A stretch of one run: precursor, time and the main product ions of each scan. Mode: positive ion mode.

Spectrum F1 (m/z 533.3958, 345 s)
153.1284 100
181.1611 81
163.1514 75
199.1708 55
171.1369 50
182.1632 21
154.1327 16
531.3785 13
135.1187 13
109.1049 12
83.0872 11
107.0877 11
81.0651 11
164.1554 10
71.0166 5
85.0295 5
200.1391 5
261.8788 5
88.0856 4
97.0707 4
253.1443 4
111.0818 4

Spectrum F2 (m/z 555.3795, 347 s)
409.2911 100
211.1322 75
357.1873 61
385.2182 34
169.0510 19
410.2899 17
187.0590 15
239.1679 14
411.2035 14
358.1984 12
240.1720 9
298.2214 6
386.2205 6
245.0864 6
414.2147 6
193.1184 5
266.1872 5
279.1956 5
455.1396 5
535.3383 5
369.3517 5
212.1451 5

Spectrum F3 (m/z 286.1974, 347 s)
186.0569 100
175.0644 74
188.0724 18
187.0596 14
147.0665 10
146.0635 9
176.0647 8
159.0724 6
200.0733 6
201.0853 6
202.0857 6
93.0590 5
160.0385 5
216.0967 5
215.1015 5
216.1779 5
284.2071 5
190.0923 4
196.0733 4
170.0517 4
189.0786 4
192.0746 4

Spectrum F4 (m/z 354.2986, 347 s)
172.0789 100
352.2628 54
186.0974 21
185.0815 19
216.1311 19
301.2118 17
240.1720 15
159.0643 12
181.1228 11
198.1015 11

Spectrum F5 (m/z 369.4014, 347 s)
324.3253 100
325.3276 17
285.1808 11
159.0643 9
326.3311 9
181.1572 7
311.2049 7
259.2449 7
367.2234 6
168.0958 6

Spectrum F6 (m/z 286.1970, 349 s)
186.0553 100
175.0632 50
188.0735 22
147.0700 20
201.0771 18
174.0582 16
159.0659 13
187.0591 11
172.0776 10
284.3313 8
146.0655 7
161.0481 6
189.0733 6
197.0713 6
143.0655 6
214.0840 6
255.3193 6
131.0693 6
133.0616 6
230.1209 5
130.0665 5
272.1899 5

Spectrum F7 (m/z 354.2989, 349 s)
172.0772 100
352.2598 77
159.0716 47
176.0043 21
186.0976 20
81.0709 15
157.0052 14
296.1998 14
160.0762 13
175.0585 13
228.1473 12
184.0772 11

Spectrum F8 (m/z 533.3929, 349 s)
181.1604 100
163.1500 79
153.1288 78
171.1396 44
199.1728 38
135.1194 23
154.1359 14
182.1677 14
83.0863 14
107.0871 9
97.1020 9
164.1516 6
200.1769 6
172.1467 5
123.1193 5
111.0797 4
121.1042 4
99.0806 4
93.0714 4
125.1083 3
109.1009 3
143.1078 3

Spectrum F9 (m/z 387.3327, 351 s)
324.3301 100
325.3331 22
83.0860 17
181.1592 14
135.1200 13
153.1293 10
163.1525 7
171.1338 6
107.0857 5
93.0725 5
97.0650 4
115.0808 4
154.1351 4
164.1525 4
69.0696 4
121.1122 4
73.0286 4
84.0941 4
111.0843 3
81.0708 3
91.0593 3
109.1011 3

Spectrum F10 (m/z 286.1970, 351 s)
175.0662 100
186.0593 98
188.0720 29
146.0612 25
147.0670 19
184.0769 17
187.0620 17
172.0773 15
200.0708 14
201.0796 14
202.0800 13
189.0741 12
236.1194 11
284.2126 11
203.1024 10
91.0532 9
119.0690 9
174.0516 9
225.1148 9
228.1277 9
107.0903 9
118.0696 8

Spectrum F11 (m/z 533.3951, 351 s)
153.1292 100
163.1497 92
181.1617 83
199.1720 46
171.1398 41
135.1190 30
111.0885 12
182.1615 12
172.1404 9
93.0713 8
107.0890 7
121.1015 6
164.1503 6
97.0679 6
200.1748 6
154.1307 6
125.1001 5
85.1024 4
109.1007 4
123.1201 4
81.0787 3
69.0696 3

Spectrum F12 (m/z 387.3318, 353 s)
324.3256 100
325.3319 17
163.1501 11
111.0842 5
83.0859 5
153.1317 5
120.0796 4
347.2390 4
288.1913 4
164.1561 3
270.1846 3
123.1158 3
151.1506 3
135.1182 2
125.1039 2
96.0773 2
121.1015 2
365.2711 2
384.3718 2
161.1368 2
203.0387 2
326.3448 2

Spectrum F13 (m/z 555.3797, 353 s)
409.2898 100
211.1309 75
357.1869 66
410.2919 21
340.3249 15
239.1647 15
283.2677 15
358.1993 14
270.1887 13
187.0556 13
451.2393 11
212.1203 10
329.2583 9
486.3328 9
378.2235 8
268.1664 7
338.1069 7
169.0419 6
287.1859 6
411.2964 6
266.1618 6
269.1902 6

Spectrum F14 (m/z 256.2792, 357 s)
186.0536 100
102.0974 67
172.1691 64
81.0707 52
139.1132 41
156.1514 41
175.1002 41
107.0836 38
147.0645 38
116.1108 36
158.1249 36
144.1420 33

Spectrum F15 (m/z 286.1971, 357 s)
186.0560 100
175.0641 76
188.0729 46
187.0581 36
146.0616 35
176.0715 22
202.0881 20
174.0578 16
147.0723 15
200.0736 15
189.0872 12
201.0816 11
159.0399 10
197.0886 9
198.0921 8
199.0891 8
269.1168 7
270.1844 7
259.1520 7
214.0927 7
229.1200 7
215.1104 6

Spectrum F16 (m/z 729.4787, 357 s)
437.3210 100
315.1118 76
583.3828 60
307.1113 52
363.1747 49
531.2792 35
333.1207 30
419.2367 28
239.1709 22
438.3294 18
225.1337 17
353.2506 16
132.0339 15
316.1122 15
412.3028 14
541.2421 14
589.4700 14
634.2864 14
339.2327 13
558.0375 13
169.0482 12
317.2148 12

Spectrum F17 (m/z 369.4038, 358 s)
324.3271 100
325.3320 17
326.3331 9
67.0557 8
309.2172 6
173.0818 4
267.2655 4
352.2331 4
186.0883 3
228.1370 3
326.7416 3
331.1924 3

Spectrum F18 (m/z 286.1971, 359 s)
175.0617 100
186.0574 82
188.0710 40
146.0629 37
147.0679 32
200.0731 19
184.0777 15
187.0581 14
159.0723 13
153.0845 13
174.0532 13
176.0732 12
189.0759 12
198.0924 11
223.0445 11
201.0800 10
177.0457 9
197.1300 8
266.1455 8
277.0271 8
185.0728 7
186.1714 7

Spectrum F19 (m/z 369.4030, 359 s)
324.3250 100
325.3309 31
328.3109 10
234.0770 8
170.1431 7
186.0887 7
326.3505 7
86.0959 5
147.0493 5
233.0542 5

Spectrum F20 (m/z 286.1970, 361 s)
186.0597 100
175.0630 74
188.0758 57
146.0557 29
176.0758 17
187.0665 14
268.1782 13
236.1401 10
214.0939 10
201.0828 8
198.1022 8
230.1065 7
162.0532 7
158.0537 6
199.1082 6
245.1472 6
174.0521 6
200.0685 5
284.1734 5
187.1866 5
272.1592 5

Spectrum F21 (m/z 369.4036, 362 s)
324.3292 100
325.3252 12
100.0795 8
291.2196 6
311.1499 6
367.2491 6

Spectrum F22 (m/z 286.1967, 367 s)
186.0573 100
175.0660 98
202.0890 32
188.0721 29
161.0482 17
147.0682 17
214.0841 12
177.0799 12
228.1089 11
159.0687 11
81.0710 11
173.0741 9
153.1243 9
236.1395 8
200.0879 8
189.0841 7
174.0596 6
284.1758 6
142.0762 6
104.0520 6
162.0527 6
183.0669 6

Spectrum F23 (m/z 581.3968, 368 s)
435.3157 100
385.2207 98
239.1671 97
386.2300 39
286.1830 30
197.0893 29
263.0356 27
315.1596 26
561.3361 23
562.3691 23
162.0527 22
295.1587 22
258.1586 20
269.2432 19
564.3605 19
314.0679 18
187.0554 17
325.0742 17
436.3260 17
264.2776 15
282.2823 15
356.1569 15

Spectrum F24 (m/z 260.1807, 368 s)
175.0640 100
130.0716 40
188.0830 30
147.0702 21
148.0716 21
258.1483 21
146.0696 20
139.0836 19
176.0721 19
200.0803 17
244.0501 17
187.0554 16

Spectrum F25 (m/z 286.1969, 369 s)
186.0585 100
175.0627 95
147.0674 35
202.0866 31
187.0659 31
174.0512 20
188.0735 20
146.0634 16
214.0837 13
210.0923 9
215.1949 9
95.0866 9
130.0786 9
268.2918 9
133.0908 8
176.0627 8
215.0921 8
228.1181 8
203.0934 7
235.9530 7
134.0632 7
172.0773 7

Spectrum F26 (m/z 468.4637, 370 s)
368.3544 100
311.3004 52
328.3137 19
102.0911 18
84.0824 16
369.3520 14
209.1142 13
409.2934 10
380.2843 9
85.0671 8
203.1479 7
241.2300 6
256.2670 6
259.1935 6
326.2238 6
109.1048 6
184.1634 6
191.1922 6
370.3566 6
422.3423 6
396.2083 5
465.3124 5

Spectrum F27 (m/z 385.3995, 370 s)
324.3286 100
325.3232 28
163.1527 13
383.2622 11
95.0866 10
83.0918 9
127.1296 9
153.1240 7
91.0593 7
107.0903 7
174.1319 6
93.0745 6
181.1552 6
108.0886 5
191.0072 5
177.0966 5
193.1892 4
382.3456 4

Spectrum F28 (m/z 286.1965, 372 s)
186.0564 100
175.0625 69
188.0745 50
176.0736 39
187.0544 17
201.0813 11
174.0520 11
189.0823 10
161.0474 10
200.0703 10
146.0731 9
162.0520 9
177.0621 9
172.0768 8
199.0888 8
95.0925 7
284.3270 7
165.1662 7
214.0830 7
153.1235 6
192.0651 6
200.2055 6

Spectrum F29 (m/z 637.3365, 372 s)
581.2386 100
393.0861 64
525.1717 60
337.0226 53
582.2361 52
469.1097 27
147.1130 22
83.0509 17
278.9923 13
582.0953 12
583.2385 12
489.5276 11
169.0800 10
239.0514 9
290.0222 9
244.1485 8
496.4053 8
526.1945 8
227.0467 8
286.1708 8
335.2175 8
290.1851 7

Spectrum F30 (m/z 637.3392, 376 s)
581.2425 100
337.0245 84
393.0819 62
525.1774 35
582.2474 25
147.1188 22
239.0525 14
469.1169 13
526.1878 12
338.0272 9
163.0195 8
583.2396 8
411.1008 7
175.0274 6
181.0284 5
325.8211 5
189.1655 5
227.0447 4
283.1093 4
295.1131 4
289.0037 4
346.8594 3

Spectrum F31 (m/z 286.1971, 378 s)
175.0646 100
186.0613 96
187.0569 29
162.0526 22
146.0637 19
159.0653 15
184.0745 15
174.0564 12
188.0746 12
273.2108 10
147.0682 9
160.0771 9
200.0681 9
129.0558 8
204.8778 8
169.0890 7
239.1953 7
201.0708 7
228.1087 6
157.0931 6
174.1405 6
202.0957 6

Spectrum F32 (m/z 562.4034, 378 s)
181.1582 100
199.1693 55
135.1208 46
200.1793 45
163.1472 31
209.1790 31
367.2113 27
559.1387 27
164.1527 26
341.1616 25
333.1750 23
411.2046 22
175.1513 21
245.1564 21
153.0532 19
217.1256 18
125.0970 17
261.1471 16
278.2487 16
143.1112 15
244.1794 15
249.1143 15

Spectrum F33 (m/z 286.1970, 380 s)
186.0589 100
175.0661 77
188.0741 28
146.0630 20
200.0781 19
272.2019 14
201.0803 13
174.0564 12
187.0621 10
222.1224 9
109.1050 8
160.0812 8
189.0744 8
159.0761 7
273.2489 7
169.0974 7
192.0748 6
213.1431 6
230.1542 6
284.2023 6
203.1845 6
202.0957 5

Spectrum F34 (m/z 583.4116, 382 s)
368.3510 100
437.3243 93
239.1641 77
438.3199 59
385.2258 44
386.2261 39
187.0665 38
311.2979 29
295.2020 27
413.2564 27
296.1994 26
508.3212 25
312.2872 24
268.1874 22
301.1121 22
287.2078 21
302.2119 21
580.3453 21
271.1915 20
123.1159 20
270.2078 20
337.2053 20

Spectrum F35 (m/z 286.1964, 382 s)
186.0574 100
175.0629 55
146.0585 21
147.0671 20
188.0735 18
272.2038 16
187.0620 14
200.0668 14
176.0717 11
174.0525 11
192.0657 10
228.1085 9
230.1926 9
184.0736 8
202.0864 8
189.1705 7
198.0834 7
205.0875 7
273.2344 7
284.3417 7
159.0643 7
232.1307 6

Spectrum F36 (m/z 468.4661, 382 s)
368.3521 100
311.2972 67
369.3607 36
328.3209 30
102.0929 15
312.2961 15
329.3184 13
401.3888 10
123.1159 10
184.1738 9
128.1017 8
282.2818 7
450.3780 7
295.1801 6
370.3492 6
267.2697 6
435.3565 6
97.1047 5
299.1686 5
380.2334 5
412.3682 5
284.1482 5

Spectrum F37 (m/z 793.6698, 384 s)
250.1815 100
221.1769 85
266.1770 32
222.1796 24
251.1805 19
206.1532 11
363.3029 11
178.1250 10
192.1369 10
220.1648 9
164.1058 8
236.1704 8
248.1679 7
150.0891 6
362.3011 6
108.0446 5
249.1801 4
122.0647 4
267.1833 4
294.1796 3
95.0325 3
222.2631 3

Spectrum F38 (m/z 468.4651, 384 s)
368.3566 100
311.2998 62
369.3611 24
285.1706 13
102.0944 12
69.0698 11
312.3024 10
107.0906 9
128.1037 9
202.1776 8
413.3795 7
184.1775 7
330.0812 7
284.1705 6
391.2516 6
450.3396 6
149.0272 6
328.3251 6
435.3045 5
83.0920 5
394.3832 5
412.3768 5

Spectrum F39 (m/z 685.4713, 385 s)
214.1589 100
189.0571 94
639.4041 94
301.2109 91
369.2667 88
302.1740 82
221.1927 73
409.2688 73
185.0906 67
395.2837 67
405.2608 67
285.1814 58
683.3942 58

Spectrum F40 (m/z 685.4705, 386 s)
327.2211 100
168.0137 83
250.1978 58
399.2477 58
173.0492 51
231.0936 51
428.2985 51
209.0504 49
401.3008 49
375.2560 47
609.4003 47
511.2588 46
225.1539 44
439.1967 42
301.2237 41
303.2404 41
339.1757 41
362.3064 41
381.2807 41
315.1877 39
427.3492 37
682.2288 36

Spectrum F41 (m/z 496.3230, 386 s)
321.1565 100
149.1285 96
154.1120 93
283.2581 91
429.3544 82
219.2161 73
329.2366 71
493.3318 71
69.0752 60
191.0959 60
253.0842 60
381.2807 60
303.1405 56
181.1320 53
230.2514 51
478.3837 49
275.2381 47
343.8046 44
396.3746 44

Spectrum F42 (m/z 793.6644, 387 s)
221.1763 100
250.1781 96
266.1721 36
222.1814 18
251.1873 15
248.1659 11
206.1509 11
220.1682 11
165.1100 9
178.1227 9
362.3014 9
111.1250 6
192.1333 6
193.1456 6
94.0239 5
288.1972 5
365.0900 5
294.2096 5
335.1847 5
413.7039 5
207.1546 4
345.1296 4

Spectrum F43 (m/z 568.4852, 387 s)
368.3548 100
294.0606 33
311.2979 32
369.3621 26
265.2512 24
295.0607 11
312.3020 10
123.1210 9
309.1404 7
448.7183 7
228.1285 6
284.3046 6
84.0769 6
163.1584 6
247.2309 6
266.2495 6
370.3446 6
394.3722 5
395.3728 5
102.0915 5
231.2680 5
452.4525 5

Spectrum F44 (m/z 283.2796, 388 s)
227.0972 100
186.0576 89
226.0973 77
175.0622 59
177.1562 54
146.0658 37
153.1321 36
173.1243 36
139.1136 35
105.0394 32
183.0668 30
198.0927 30
69.0697 29
81.0709 29
88.0737 28
95.0805 27
109.1050 27
115.0764 27
145.1466 27
172.1612 27
185.0817 27
240.2612 26

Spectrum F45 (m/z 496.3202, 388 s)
271.1709 100
68.0565 79
257.2478 73
382.1640 58
112.0877 56
270.1328 56
330.1966 56
456.3646 56
286.1937 54
381.2674 50
299.2241 42
151.1431 40
494.4073 40
269.1336 38

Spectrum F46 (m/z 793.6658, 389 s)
221.1788 100
250.1806 96
266.1747 25
251.1802 25
206.1522 18
178.1193 16
362.3030 11
220.1669 11
165.1226 10
193.1451 10
222.1824 10
192.1429 9
292.0242 9
267.1763 8
164.1074 8
363.3194 7
159.1127 6
191.1044 6
248.2052 6
293.2891 6
122.0575 6
223.1781 6

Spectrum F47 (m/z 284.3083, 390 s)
226.0981 100
186.0538 95
282.1608 51
188.0728 37
120.0555 32
175.0638 30
200.0697 28
146.0613 27
227.0987 24
201.0770 21
93.0772 19
196.0780 19
121.0942 16
159.0696 16
204.1024 15
183.0700 14
174.0473 14
88.0760 13
113.0949 13
211.0835 13
92.0470 13
102.0909 13

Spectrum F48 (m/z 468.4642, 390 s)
368.3479 100
311.2977 60
328.3185 29
312.2979 23
369.3555 18
316.0916 15
85.0669 12
184.1685 9
154.1269 8
330.3458 8
465.3035 8
172.1187 7
380.2957 7
329.3271 6
332.2368 6
233.1509 6
276.2737 6
149.0653 5
201.1627 5
427.3203 5
451.4200 5
295.1903 5

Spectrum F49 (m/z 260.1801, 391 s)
175.0619 100
188.0684 66
147.0661 55
176.0670 32
258.1574 30
194.9467 20
146.0690 19
186.0490 14

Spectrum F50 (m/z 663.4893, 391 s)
495.2623 100
439.1977 86
551.3335 61
552.3279 53
381.2898 47
661.4827 37
607.4084 34
383.1375 28
333.9959 26
608.3877 23
384.1389 23
289.0110 22
496.2778 22
327.0774 17
306.2762 15
147.0103 11
377.2813 11
382.7484 11
148.1175 10
383.2511 10
81.0649 10
147.1198 10

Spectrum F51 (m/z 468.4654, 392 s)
368.3504 100
311.2938 95
312.2979 21
328.3172 18
465.3079 16
314.1050 13
140.1447 12
369.3557 12
95.0863 12
97.1043 6
298.0881 6
176.0542 6
177.1723 6
316.0683 6
329.3268 6
147.1183 6
315.0949 5
256.9808 5
313.2760 5
208.1706 5
102.0972 4
301.0778 4

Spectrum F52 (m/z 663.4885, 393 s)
495.2612 100
439.1980 89
551.3254 84
661.4799 49
440.1955 27
496.2643 25
607.3862 25
383.1391 24
552.3443 24
381.3014 22
327.0770 19
333.9859 18
384.1324 17
382.3127 15
608.3855 13
361.2491 12
328.0926 11
331.3657 11
553.3409 11
307.0810 11
609.3932 11
286.1815 10

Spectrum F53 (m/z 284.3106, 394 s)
186.0534 100
183.0688 32
202.0796 28
188.0729 26
175.0610 23
162.0522 22
119.0828 21
226.1198 20
176.0799 19
200.0706 19
93.0711 17
146.0614 16
255.1760 15
107.0506 14
268.1870 14
147.1186 13
225.1432 13
230.1148 13
189.0738 12
160.0785 12
214.9796 12
227.1080 12

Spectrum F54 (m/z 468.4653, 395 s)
368.3517 100
311.2899 56
328.3189 35
312.2856 16
172.1165 14
102.0910 14
369.3513 11
95.0864 9
242.1908 7
128.1159 7
274.1802 7
329.3159 7
330.3346 7
326.3039 7
140.1375 6
184.1718 6
385.2467 5
123.1227 5
314.1120 5
315.1182 5
342.2446 4
373.0718 4

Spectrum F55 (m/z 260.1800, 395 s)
175.0679 100
188.0760 37
186.0603 33
172.0771 24
146.0709 21
176.0715 19
142.1061 16
147.0668 16
159.0720 15
258.1550 13

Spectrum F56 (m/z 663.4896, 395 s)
495.2583 100
551.3248 59
661.4820 52
439.2013 44
496.2613 42
607.3818 29
383.1396 28
608.3896 20
440.2002 18
552.3374 11
327.0793 10
307.1137 9
241.8041 8
384.1359 8
263.1278 8
285.2878 8
241.1009 7
553.3289 7
151.0251 6
344.2403 6
377.2817 6
307.0244 6

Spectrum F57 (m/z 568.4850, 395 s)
368.3539 100
311.2898 32
123.1175 16
369.3664 13
101.0312 13
313.3058 13
566.6226 11
270.2892 9
282.1850 9
230.0375 9
332.1326 9
370.3560 9
381.1792 9
284.1907 8
566.2281 8
329.3275 8
95.0864 8
266.2595 8
549.5031 8
110.0989 7
174.1400 7
442.2452 7

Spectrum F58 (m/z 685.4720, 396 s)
379.2526 100
497.2790 65
147.0954 61
283.1815 57
453.0603 47
656.6647 45
328.2294 43
393.1432 43
326.1657 41
490.3888 41
683.1625 39
368.3715 37
496.3080 37
683.4620 37
552.3340 33
664.5349 27

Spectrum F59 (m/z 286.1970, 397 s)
186.0562 100
175.0658 64
284.2992 40
188.0711 21
174.0526 14
187.0615 11
147.0645 11
172.0720 9
162.0521 8
202.0914 8
216.1118 7
146.0658 7
201.0815 7
160.0462 6
198.0974 6
212.1108 6
240.2505 6
254.1079 6
228.1080 5
266.1970 5
103.0527 5
158.0607 5

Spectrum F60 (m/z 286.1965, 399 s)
186.0567 100
175.0663 99
188.0693 40
172.0773 25
228.1180 18
284.3083 17
176.0632 17
187.0636 16
146.0647 16
240.0137 16
109.0981 15
132.0487 13
174.0542 13
189.0828 13
202.0883 13
272.2000 12
192.0656 11
147.0647 10
201.0856 9

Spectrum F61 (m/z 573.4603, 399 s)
286.1809 100
421.2948 93
97.0983 91
319.0341 84
499.5357 75
317.3400 68
227.2044 59
423.2071 57
543.4246 57
341.1964 50
534.4136 50
259.1626 48
315.2316 48
501.3751 45
288.1806 43

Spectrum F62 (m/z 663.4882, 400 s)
495.2668 100
439.2027 79
551.3304 62
383.1393 37
552.3314 35
607.3914 28
496.2698 20
440.2020 14
608.3860 12
384.1511 9
327.0813 7
497.2794 6
454.6913 5
363.1737 4
559.1539 4
251.0395 4
328.0876 4
502.1898 3
381.4416 3
186.9071 3
307.1034 3
471.1055 3

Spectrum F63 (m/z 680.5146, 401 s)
495.2613 100
551.3302 100
439.2060 69
496.2689 63
607.3972 61
383.1393 33
663.4550 29
552.3220 25
440.2069 24
314.2145 21
609.3945 17
664.4593 16
386.2315 13
608.3835 12
665.4767 12
251.0395 12
315.2096 12
337.7092 10
385.2499 9
662.5435 9
318.7615 8
337.0068 8

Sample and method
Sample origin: Pseudomonas aeruginosa
Acquired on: microTOF LC
Study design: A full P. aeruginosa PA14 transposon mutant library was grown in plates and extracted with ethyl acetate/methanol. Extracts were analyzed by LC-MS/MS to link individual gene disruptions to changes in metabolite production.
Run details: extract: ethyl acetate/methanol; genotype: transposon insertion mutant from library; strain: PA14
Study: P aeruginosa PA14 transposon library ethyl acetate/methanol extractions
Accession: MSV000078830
